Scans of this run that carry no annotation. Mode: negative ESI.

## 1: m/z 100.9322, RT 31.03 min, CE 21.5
81.9976: 0.01 | 100.9321: 1.00

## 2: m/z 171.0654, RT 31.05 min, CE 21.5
68.9943: 0.14 | 74.9603: 0.30 | 76.9561: 0.54 | 109.0641: 0.10 | 112.9842: 0.80 | 127.0751: 1.00 | 127.1115: 0.19 | 134.8646: 0.07 | 171.0652: 0.52

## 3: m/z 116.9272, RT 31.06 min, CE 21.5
73.0280: 0.03 | 99.9244: 0.10 | 100.9243: 0.01 | 116.9272: 1.00

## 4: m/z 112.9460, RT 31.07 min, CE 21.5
68.9942: 1.00

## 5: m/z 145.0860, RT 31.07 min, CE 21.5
83.0487: 0.17 | 99.0803: 0.10 | 99.9244: 0.05 | 100.9322: 0.36 | 101.0594: 0.19 | 115.9194: 1.00 | 116.9194: 0.09 | 116.9267: 0.05 | 145.0862: 0.12

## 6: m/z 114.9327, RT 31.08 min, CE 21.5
59.0122: 0.04 | 59.0488: 0.04 | 68.9942: 0.79 | 71.0123: 0.06 | 97.9297: 0.10 | 99.9244: 0.44 | 114.9328: 1.00

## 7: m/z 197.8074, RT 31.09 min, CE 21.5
103.9752: 0.03 | 112.9843: 0.02 | 160.8411: 0.10 | 162.8381: 0.26 | 197.8073: 1.00

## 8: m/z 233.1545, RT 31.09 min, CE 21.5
112.9841: 0.11 | 120.0803: 0.02 | 137.0031: 0.03 | 138.9988: 0.33 | 144.9513: 0.02 | 157.8845: 0.03 | 159.0656: 0.03 | 159.8929: 0.04 | 188.9423: 0.11 | 200.8657: 0.05 | 200.9393: 0.12 | 201.8646: 0.02 | 201.9404: 0.14 | 233.1518: 1.00

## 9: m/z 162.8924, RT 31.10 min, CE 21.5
70.9125: 0.09 | 91.0207: 0.02 | 93.0330: 0.02 | 101.9237: 0.02 | 118.9913: 0.05 | 119.0490: 0.06 | 162.8925: 1.00

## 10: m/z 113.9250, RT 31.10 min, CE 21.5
59.0486: 0.06 | 68.9942: 1.00 | 68.9989: 0.36 | 69.9976: 0.88 | 113.9248: 0.23

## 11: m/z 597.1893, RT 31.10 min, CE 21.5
100.9323: 0.19 | 112.9843: 0.14 | 115.9194: 0.34 | 158.9744: 1.00 | 309.9008: 0.27 | 310.9025: 0.11 | 394.8285: 0.04 | 442.4809: 0.04

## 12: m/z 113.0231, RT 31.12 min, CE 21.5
68.9943: 1.00

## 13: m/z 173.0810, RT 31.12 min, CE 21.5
59.0124: 0.06 | 76.9572: 0.05 | 78.9528: 0.06 | 111.0802: 0.61 | 112.9843: 0.12 | 113.1492: 0.03 | 115.9195: 0.03 | 116.9271: 0.06 | 127.1111: 0.05 | 129.0544: 0.05 | 129.0906: 0.07 | 129.8779: 0.05 | 156.8928: 0.03 | 173.0811: 1.00

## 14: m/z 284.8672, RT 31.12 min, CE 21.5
112.9843: 0.09 | 158.8894: 0.13 | 252.8771: 1.00

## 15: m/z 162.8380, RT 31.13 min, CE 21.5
71.0177: 0.11 | 118.9913: 0.06 | 119.0491: 0.12 | 125.8637: 0.02 | 157.8138: 0.02 | 162.8381: 1.00

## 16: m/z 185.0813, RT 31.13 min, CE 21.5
97.0639: 0.09 | 123.0800: 0.15 | 125.0960: 0.32 | 140.8987: 0.71 | 141.0545: 0.08 | 141.0910: 0.88 | 156.8937: 1.00 | 185.0809: 0.64

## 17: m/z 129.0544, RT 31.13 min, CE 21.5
63.0020: 0.19 | 85.0280: 1.00 | 99.9241: 0.24 | 101.0231: 0.20 | 129.0543: 0.25

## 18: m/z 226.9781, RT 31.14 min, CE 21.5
68.9942: 0.07 | 112.9842: 1.00

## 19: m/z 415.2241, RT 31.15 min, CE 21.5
71.8921: 0.29 | 112.0486: 0.33 | 112.9843: 0.44 | 144.8292: 0.26 | 200.8516: 0.29 | 212.9104: 1.00 | 213.9111: 0.97 | 230.2202: 0.31 | 241.9145: 0.47

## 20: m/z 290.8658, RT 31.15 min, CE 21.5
164.8881: 0.10 | 258.8758: 1.00 | 290.8660: 0.04

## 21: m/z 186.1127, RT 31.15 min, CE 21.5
125.0959: 0.55 | 142.8971: 0.07 | 158.8922: 0.12 | 186.1127: 1.00

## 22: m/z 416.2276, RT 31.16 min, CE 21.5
70.4453: 1.00 | 162.3752: 0.14 | 176.7809: 0.15 | 245.6245: 0.19 | 271.5502: 0.19 | 277.6716: 0.18 | 286.7517: 0.17

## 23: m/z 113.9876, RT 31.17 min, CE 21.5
59.0488: 0.07 | 68.9943: 1.00 | 69.9142: 0.09 | 69.9186: 0.06 | 69.9976: 0.86 | 113.9877: 0.17

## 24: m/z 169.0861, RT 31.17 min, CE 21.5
71.0487: 0.10 | 97.0644: 0.05 | 125.0598: 0.08 | 125.0959: 1.00 | 134.8644: 0.06 | 134.8936: 0.05 | 169.0859: 0.37

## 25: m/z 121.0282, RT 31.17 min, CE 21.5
61.9868: 0.02 | 94.0284: 0.03 | 121.0282: 1.00

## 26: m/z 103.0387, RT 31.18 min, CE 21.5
57.0331: 1.00 | 59.0487: 0.19 | 82.0308: 0.04 | 87.9679: 0.04 | 103.0386: 0.26

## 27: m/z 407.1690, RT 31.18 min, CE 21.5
68.9942: 0.08 | 112.9843: 1.00

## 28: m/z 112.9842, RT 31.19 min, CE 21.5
68.9942: 1.00 | 112.9843: 0.09

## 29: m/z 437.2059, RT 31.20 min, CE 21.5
68.9942: 0.09 | 69.0560: 0.14 | 112.9842: 1.00

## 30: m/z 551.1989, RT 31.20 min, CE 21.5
68.9942: 0.10 | 69.9336: 0.06 | 112.9842: 1.00

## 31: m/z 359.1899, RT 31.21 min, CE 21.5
70.8936: 1.00 | 93.0434: 0.19 | 112.9844: 0.46 | 174.1210: 0.21 | 233.1660: 0.79 | 266.1535: 0.22 | 268.7875: 0.36 | 295.1815: 0.46

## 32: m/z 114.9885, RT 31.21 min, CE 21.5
68.9943: 1.00 | 69.9976: 0.06 | 71.0124: 0.09 | 71.9520: 0.05 | 97.9299: 0.11 | 99.9243: 0.60 | 114.9886: 0.11

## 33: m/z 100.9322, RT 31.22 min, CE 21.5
57.0330: 0.02 | 100.9322: 1.00

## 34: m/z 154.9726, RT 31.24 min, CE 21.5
58.9900: 0.11 | 60.9856: 0.27 | 68.9942: 0.19 | 101.0370: 0.04 | 111.0801: 0.06 | 112.9842: 1.00

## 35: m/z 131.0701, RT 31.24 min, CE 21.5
67.0448: 0.12 | 85.0643: 0.59 | 87.0438: 0.92 | 99.9245: 0.27 | 113.9248: 0.44 | 131.0700: 1.00

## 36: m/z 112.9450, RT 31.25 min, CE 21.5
68.9943: 1.00

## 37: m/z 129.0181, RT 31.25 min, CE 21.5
61.9868: 0.23 | 63.9462: 0.15 | 85.0281: 1.00 | 101.0228: 0.38 | 129.0180: 0.58

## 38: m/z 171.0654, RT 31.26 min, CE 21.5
64.9352: 0.07 | 68.9941: 0.08 | 74.9604: 0.28 | 76.9560: 0.44 | 109.0648: 0.07 | 111.0801: 0.09 | 112.9841: 0.90 | 127.0751: 1.00 | 127.1116: 0.15 | 171.0653: 0.46

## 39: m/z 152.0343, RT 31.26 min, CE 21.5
108.0440: 0.06 | 122.0356: 0.04 | 152.0342: 1.00

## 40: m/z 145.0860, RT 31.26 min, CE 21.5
71.0191: 0.08 | 83.0487: 0.14 | 99.0803: 0.10 | 99.9242: 0.06 | 100.9322: 0.33 | 101.0595: 0.17 | 115.9194: 1.00 | 116.9194: 0.09 | 145.0858: 0.16

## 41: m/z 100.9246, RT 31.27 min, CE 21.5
99.9244: 0.36 | 100.9245: 0.68 | 100.9322: 1.00 | 100.9445: 0.32 | 100.9668: 0.02 | 101.0231: 0.02

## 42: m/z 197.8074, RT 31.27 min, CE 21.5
101.9794: 0.01 | 103.9752: 0.04 | 112.9843: 0.03 | 160.8411: 0.09 | 162.8381: 0.25 | 197.8073: 1.00

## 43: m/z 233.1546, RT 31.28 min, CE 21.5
83.0487: 0.02 | 112.9841: 0.11 | 137.0034: 0.02 | 138.9988: 0.34 | 157.8845: 0.03 | 158.8934: 0.02 | 159.0649: 0.03 | 159.8930: 0.04 | 176.9421: 0.02 | 188.9420: 0.08 | 200.8656: 0.03 | 200.9393: 0.14 | 201.9399: 0.13 | 233.1519: 1.00

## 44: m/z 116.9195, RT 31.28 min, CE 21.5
73.0280: 0.27 | 99.9243: 1.00 | 100.9246: 0.09

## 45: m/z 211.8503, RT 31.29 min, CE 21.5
167.1066: 0.05 | 179.8584: 1.00 | 180.8584: 0.45 | 211.8484: 0.17

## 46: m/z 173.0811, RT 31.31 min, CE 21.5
59.0123: 0.09 | 76.9575: 0.04 | 78.9531: 0.04 | 99.9246: 0.03 | 111.0440: 0.03 | 111.0802: 0.57 | 112.9842: 0.09 | 115.9192: 0.03 | 116.9269: 0.03 | 129.0546: 0.04 | 129.0907: 0.05 | 129.8782: 0.05 | 155.0705: 0.03 | 173.0810: 1.00

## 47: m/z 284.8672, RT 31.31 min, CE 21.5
112.9841: 0.08 | 158.8894: 0.09 | 252.8771: 1.00

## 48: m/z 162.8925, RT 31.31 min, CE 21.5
97.9140: 0.01 | 118.9914: 0.07 | 119.0488: 0.07 | 162.8925: 1.00

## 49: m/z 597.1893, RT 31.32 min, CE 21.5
91.0204: 0.04 | 100.9323: 0.18 | 112.9841: 0.16 | 115.9192: 0.45 | 158.9746: 1.00 | 309.9007: 0.22 | 310.9029: 0.11 | 393.8313: 0.06 | 394.8312: 0.10

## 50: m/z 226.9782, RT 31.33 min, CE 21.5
68.9942: 0.08 | 112.9842: 1.00

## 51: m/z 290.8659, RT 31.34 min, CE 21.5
70.9276: 0.06 | 164.8880: 0.14 | 258.8757: 1.00

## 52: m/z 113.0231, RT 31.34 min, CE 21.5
68.9943: 1.00

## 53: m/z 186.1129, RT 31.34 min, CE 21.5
69.8897: 0.09 | 69.8942: 0.10 | 125.0960: 0.57 | 142.1230: 0.02 | 142.8969: 0.09 | 158.8917: 0.14 | 169.0871: 0.03 | 186.1128: 1.00

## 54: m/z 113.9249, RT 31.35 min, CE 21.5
57.0330: 0.05 | 59.0487: 0.06 | 68.9943: 1.00 | 69.9976: 0.94 | 70.9867: 0.06 | 113.9248: 0.23

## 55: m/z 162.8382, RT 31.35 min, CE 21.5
68.9708: 0.02 | 79.0485: 0.02 | 81.0549: 0.02 | 118.9915: 0.06 | 119.0493: 0.07 | 162.8382: 1.00

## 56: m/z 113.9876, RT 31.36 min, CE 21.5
59.0486: 0.06 | 68.9943: 1.00 | 69.9128: 0.04 | 69.9171: 0.12 | 69.9976: 0.82 | 97.9299: 0.05 | 113.9876: 0.17

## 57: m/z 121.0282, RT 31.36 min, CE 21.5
56.1644: 0.02 | 57.3180: 0.02 | 70.2787: 0.17 | 94.0286: 0.02 | 97.8396: 0.02 | 121.0282: 1.00

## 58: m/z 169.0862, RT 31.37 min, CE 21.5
71.0486: 0.08 | 83.0488: 0.06 | 97.0644: 0.05 | 125.0599: 0.06 | 125.0959: 1.00 | 169.0861: 0.53

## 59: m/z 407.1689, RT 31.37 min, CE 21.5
68.9942: 0.09 | 112.9843: 1.00

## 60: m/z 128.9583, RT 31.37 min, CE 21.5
70.8935: 1.00 | 85.0280: 0.99 | 85.0324: 0.21 | 99.9243: 0.24

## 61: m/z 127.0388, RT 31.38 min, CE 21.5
57.9030: 0.25 | 83.0486: 1.00 | 99.0076: 0.32 | 127.0386: 1.00

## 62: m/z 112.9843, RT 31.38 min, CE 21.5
68.9943: 1.00 | 112.9842: 0.09

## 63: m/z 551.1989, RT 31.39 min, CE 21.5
68.9943: 0.11 | 112.9843: 1.00

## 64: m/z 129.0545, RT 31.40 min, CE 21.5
85.0280: 1.00 | 101.0227: 0.38 | 124.1012: 0.19

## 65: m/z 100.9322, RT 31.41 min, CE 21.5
99.9243: 0.39 | 100.9246: 0.64 | 100.9322: 1.00 | 100.9445: 0.32 | 101.0231: 0.03

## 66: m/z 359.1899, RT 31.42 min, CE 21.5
112.9844: 0.47 | 199.8502: 0.29 | 219.2707: 0.23 | 233.1658: 1.00 | 268.7864: 0.58 | 295.1819: 0.69

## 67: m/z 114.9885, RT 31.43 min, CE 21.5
68.9943: 1.00 | 71.0124: 0.09 | 97.9298: 0.11 | 99.9243: 0.50 | 114.9883: 0.10

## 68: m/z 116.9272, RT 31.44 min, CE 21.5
73.0280: 0.03 | 99.9244: 0.10 | 100.9245: 0.01 | 116.9272: 1.00

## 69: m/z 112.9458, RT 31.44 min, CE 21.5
68.9943: 1.00

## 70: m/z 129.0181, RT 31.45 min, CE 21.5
61.9868: 0.24 | 66.9758: 0.21 | 85.0278: 1.00 | 101.0227: 0.35 | 129.0182: 0.49

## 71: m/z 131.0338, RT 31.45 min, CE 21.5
85.0643: 0.40 | 87.0437: 1.00 | 99.9243: 0.23 | 113.9249: 0.44 | 131.0337: 0.25

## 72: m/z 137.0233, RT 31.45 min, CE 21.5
58.0757: 0.09 | 93.0331: 1.00 | 93.0443: 0.14 | 108.0204: 0.15 | 137.0233: 1.00

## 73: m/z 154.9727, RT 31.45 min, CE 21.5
58.9900: 0.10 | 60.9856: 0.26 | 68.9943: 0.18 | 111.0438: 0.04 | 111.0800: 0.05 | 112.9843: 1.00

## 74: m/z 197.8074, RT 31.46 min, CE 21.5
103.9752: 0.04 | 112.9843: 0.03 | 160.8410: 0.09 | 162.8381: 0.26 | 197.8073: 1.00

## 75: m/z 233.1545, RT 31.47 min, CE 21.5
83.0489: 0.02 | 112.9843: 0.09 | 137.0030: 0.02 | 138.9988: 0.31 | 157.8838: 0.03 | 158.8936: 0.02 | 159.0650: 0.02 | 159.8930: 0.05 | 188.9421: 0.08 | 200.8652: 0.03 | 200.9395: 0.12 | 201.8639: 0.03 | 201.9404: 0.15 | 233.1521: 1.00

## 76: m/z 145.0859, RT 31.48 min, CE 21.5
83.0488: 0.14 | 99.0801: 0.10 | 99.9243: 0.06 | 100.9321: 0.38 | 101.0594: 0.16 | 115.9194: 1.00 | 116.9194: 0.10 | 116.9272: 0.05 | 145.0859: 0.15

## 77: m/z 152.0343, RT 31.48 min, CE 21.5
74.9851: 0.03 | 86.0464: 0.02 | 108.0441: 0.04 | 122.0359: 0.06 | 136.9629: 0.02 | 145.9531: 0.02 | 146.0362: 0.03 | 152.0342: 1.00

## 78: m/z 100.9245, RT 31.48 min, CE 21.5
73.9371: 0.02 | 100.9246: 1.00

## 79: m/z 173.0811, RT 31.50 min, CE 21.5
59.0123: 0.06 | 76.9572: 0.03 | 78.9530: 0.05 | 100.9433: 0.03 | 111.0802: 0.60 | 112.0832: 0.03 | 112.9843: 0.10 | 115.9187: 0.03 | 116.9272: 0.05 | 127.1121: 0.03 | 129.0543: 0.04 | 129.0907: 0.06 | 129.8779: 0.04 | 173.0811: 1.00

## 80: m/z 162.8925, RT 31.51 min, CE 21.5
67.8815: 0.01 | 101.9224: 0.02 | 118.9914: 0.07 | 119.0126: 0.02 | 119.0490: 0.07 | 128.9004: 0.02 | 151.8422: 0.02 | 162.8926: 1.00

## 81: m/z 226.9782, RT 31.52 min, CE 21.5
68.9943: 0.08 | 112.9843: 1.00

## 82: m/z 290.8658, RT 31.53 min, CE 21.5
164.8881: 0.11 | 258.8758: 1.00

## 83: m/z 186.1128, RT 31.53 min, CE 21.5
112.9834: 0.02 | 125.0958: 0.51 | 142.1221: 0.02 | 142.8973: 0.10 | 158.8923: 0.15 | 169.0863: 0.02 | 186.1128: 1.00

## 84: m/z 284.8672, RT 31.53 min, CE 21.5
70.9282: 0.11 | 112.9844: 0.10 | 158.8896: 0.09 | 252.8771: 1.00

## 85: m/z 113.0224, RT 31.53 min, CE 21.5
68.9943: 1.00

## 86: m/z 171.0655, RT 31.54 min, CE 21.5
53.0134: 0.08 | 68.9942: 0.14 | 70.0667: 0.27 | 70.0710: 0.43 | 74.9604: 0.25 | 76.9560: 0.49 | 80.9348: 0.08 | 82.0163: 0.06 | 112.9843: 0.92 | 117.0076: 0.08 | 127.0750: 1.00 | 127.1113: 0.20 | 171.0656: 0.55

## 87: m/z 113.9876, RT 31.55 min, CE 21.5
59.0486: 0.05 | 68.9942: 1.00 | 69.9170: 0.12 | 69.9976: 0.88 | 113.9878: 0.16

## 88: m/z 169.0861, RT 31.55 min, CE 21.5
71.0488: 0.11 | 97.0645: 0.08 | 125.0598: 0.07 | 125.0959: 1.00 | 169.0860: 0.45

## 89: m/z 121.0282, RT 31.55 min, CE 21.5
76.9650: 0.02 | 94.0287: 0.03 | 121.0282: 1.00

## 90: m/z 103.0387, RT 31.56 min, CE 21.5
57.0331: 1.00 | 59.0487: 0.26 | 103.0389: 0.26

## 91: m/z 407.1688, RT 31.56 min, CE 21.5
68.9943: 0.06 | 112.9843: 1.00

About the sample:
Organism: Solanum lycopersicum
Acquired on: Thermo Q Exactive Plus Orbitrap
Preparation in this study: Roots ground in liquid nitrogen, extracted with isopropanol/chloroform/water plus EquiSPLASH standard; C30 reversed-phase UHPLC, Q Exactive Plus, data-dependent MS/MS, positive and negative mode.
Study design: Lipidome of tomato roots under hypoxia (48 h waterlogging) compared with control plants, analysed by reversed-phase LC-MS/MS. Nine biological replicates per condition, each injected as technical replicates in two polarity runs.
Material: roots
Extract: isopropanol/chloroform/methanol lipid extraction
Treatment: hypoxia (48 h waterlogging)
Strain: Moneymaker
Method: C30 reversed phase, negative mode
Data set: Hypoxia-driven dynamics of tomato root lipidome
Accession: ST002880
